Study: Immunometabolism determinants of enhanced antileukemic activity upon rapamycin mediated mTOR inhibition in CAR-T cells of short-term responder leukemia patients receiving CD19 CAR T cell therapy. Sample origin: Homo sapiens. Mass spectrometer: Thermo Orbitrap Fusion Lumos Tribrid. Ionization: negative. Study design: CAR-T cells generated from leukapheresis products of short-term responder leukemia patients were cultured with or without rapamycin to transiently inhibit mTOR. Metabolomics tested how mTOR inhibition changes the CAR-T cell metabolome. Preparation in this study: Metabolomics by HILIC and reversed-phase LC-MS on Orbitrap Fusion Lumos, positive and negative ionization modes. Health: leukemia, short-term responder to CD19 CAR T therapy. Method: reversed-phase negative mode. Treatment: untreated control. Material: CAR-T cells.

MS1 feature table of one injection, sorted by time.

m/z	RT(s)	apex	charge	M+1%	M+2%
270.1710	723	1.9e5	-	-	-
325.1655	723	8.0e4	-	-	-
453.0003	723	8.0e4	-	-	-
240.1605	724	9.5e4	-	-	-
166.0510	724	7.9e4	-	-	-
173.9262	725	1.8e5	-	-	-
303.1814	726	1.0e5	-	-	-
128.9967	726	2.0e5	-	-	-
253.1081	726	1.5e5	-	-	-
118.9267	726	1.1e5	-	-	-
159.1027	727	3.1e5	-	-	-
235.0198	727	1.8e5	-	-	-
248.0041	727	1.0e5	-	-	-
343.1761	727	9.3e4	-	-	-
531.0098	727	9.2e4	-	-	-
244.9854	728	6.0e5	-	-	-
152.9969	728	4.5e5	-	-	-
257.1758	728	2.4e5	-	-	-
417.2132	728	2.1e5	-	-	-
433.2080	728	7.7e4	-	-	-
323.1501	729	1.8e5	-	-	-
345.2284	729	1.5e5	-	-	-
327.1810	729	9.5e4	-	-	-
415.2337	729	8.6e4	-	-	-
449.0263	729	7.8e4	-	-	-
297.1708	730	4.7e5	-	-	-
255.0261	730	4.2e5	-	-	-
357.0615	730	1.9e5	-	-	-
185.1183	730	1.6e5	-	-	-
132.9909	730	1.6e5	-	-	-
285.0365	730	1.0e5	-	-	-
497.0256	730	9.4e4	-	-	-
457.0324	730	8.5e4	-	-	-
164.9969	730	3.5e5	-	-	-
171.0074	730	1.4e5	-	-	-
151.0401	730	9.3e4	-	-	-
503.0162	730	8.9e4	-	-	-
533.0260	730	8.8e4	-	-	-
364.9870	730	8.1e4	-	-	-
307.1558	730	7.8e4	-	-	-
